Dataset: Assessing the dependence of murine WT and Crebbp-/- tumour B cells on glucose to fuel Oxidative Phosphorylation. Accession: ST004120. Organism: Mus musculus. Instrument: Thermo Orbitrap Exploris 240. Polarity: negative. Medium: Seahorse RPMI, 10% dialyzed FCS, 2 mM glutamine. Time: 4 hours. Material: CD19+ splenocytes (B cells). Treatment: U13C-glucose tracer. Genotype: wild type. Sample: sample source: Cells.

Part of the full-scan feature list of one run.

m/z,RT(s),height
347.138,381,4.0e4
235.931,381,3.9e4
174.077,381,3.8e4
110.899,381,3.7e4
329.923,382,6.3e5
258.921,382,3.8e5
174.947,382,1.7e5
440.872,382,1.4e5
250.050,382,1.2e5
308.010,382,1.0e5
178.054,382,9.3e4
316.902,382,8.9e4
207.072,382,8.5e4
433.896,382,6.8e4
108.902,382,5.7e4
358.912,382,4.5e4
518.104,382,4.5e4
449.113,382,3.9e4
510.876,382,3.6e4
130.087,382,3.5e4
380.905,383,1.1e5
434.892,383,1.0e5
337.898,383,1.0e5
356.915,383,9.8e4
355.919,383,5.7e4
391.886,383,5.3e4
151.063,383,5.3e4
458.883,383,3.5e4
439.876,384,7.3e4
158.040,384,7.2e4
357.915,384,4.7e4
314.912,384,4.4e4
355.957,384,3.4e4
180.067,384,2.4e5
215.033,384,1.1e5
221.053,384,7.6e4
259.921,384,7.2e4
379.909,384,6.5e4
134.943,384,5.8e4
132.946,385,1.5e5
